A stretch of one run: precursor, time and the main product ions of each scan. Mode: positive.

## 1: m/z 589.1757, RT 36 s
++++ (>70%):
153.0524 / 315.1042
++ (10-30%):
185.0425 / 301.1301 / 316.1078 / 355.1011
+ (<10%):
154.0572 / 294.1443 / 313.0931 / 319.1419

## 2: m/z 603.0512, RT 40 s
++++ (>70%):
219.0177 / 263.0071
+++ (30-70%):
201.0070 / 244.9967 / 415.0182
++ (10-30%):
173.0122 / 175.0279 / 186.9914 / 237.0281
+ (<10%):
264.0106

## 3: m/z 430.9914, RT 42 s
++++ (>70%):
172.9898 / 216.9796 / 263.0068
+++ (30-70%):
90.9476 / 104.9634 / 170.9763 / 201.0068 / 219.0178 / 244.9962 / 310.9847

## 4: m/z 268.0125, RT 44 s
++++ (>70%):
244.9966 / 263.0071
+++ (30-70%):
130.9820 / 173.0121 / 181.0496 / 186.9915 / 201.0068 / 204.1020 / 205.1053 / 219.0178

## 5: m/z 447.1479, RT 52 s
++++ (>70%):
347.0951 / 447.1472
++ (10-30%):
140.0699 / 348.0985
+ (<10%):
161.0219 / 185.0441 / 203.0546 / 235.0434 / 259.0829 / 349.1063

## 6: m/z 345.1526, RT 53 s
++++ (>70%):
345.1524
++ (10-30%):
164.0343
+ (<10%):
136.0395 / 138.0554 / 165.0377 / 166.0500 / 170.0271 / 196.0427 / 210.0219 / 242.0483

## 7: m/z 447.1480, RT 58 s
++++ (>70%):
347.0949 / 447.1474
++ (10-30%):
140.0682 / 348.0981
+ (<10%):
140.1488 / 149.0611 / 203.0544 / 259.0546 / 259.0817 / 282.1647

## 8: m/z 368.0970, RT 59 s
++++ (>70%):
206.0426
+++ (30-70%):
368.0950
++ (10-30%):
171.1039 / 185.0423
+ (<10%):
85.0657 / 127.0399 / 143.1078 / 188.0727 / 207.0480 / 207.0643

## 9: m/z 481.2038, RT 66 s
++++ (>70%):
319.1512
+++ (30-70%):
277.1292
++ (10-30%):
278.1319 / 302.1240 / 320.1536 / 481.2016
+ (<10%):
140.0704 / 188.0734 / 259.1234 / 303.1313

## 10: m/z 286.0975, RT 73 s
++++ (>70%):
185.0422
+++ (30-70%):
286.0976
++ (10-30%):
123.0417 / 186.0456
+ (<10%):
85.0286 / 124.0454 / 187.0465 / 219.0176 / 241.0017 / 259.0132

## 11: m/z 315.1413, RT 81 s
++++ (>70%):
315.1407
++ (10-30%):
86.0965 / 216.1232
+ (<10%):
102.0923 / 136.0413 / 159.0653 / 176.0943 / 199.1806 / 226.0204 / 229.1586

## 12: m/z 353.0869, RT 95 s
++++ (>70%):
191.0316 / 191.0678
++ (10-30%):
127.0406 / 185.0419 / 192.9932 / 230.1399 / 287.1096 / 353.0879
+ (<10%):
85.0294 / 192.0374

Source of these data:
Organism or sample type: Zea mays with Bacillus subtilis
Acquired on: Q-Exactive
Preparation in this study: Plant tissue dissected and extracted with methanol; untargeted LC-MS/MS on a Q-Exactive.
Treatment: Bacillus subtilis inoculation
Extract: methanol
Material: corn plant tissue
Dataset: Corn-Bacillus Interaction V
Repository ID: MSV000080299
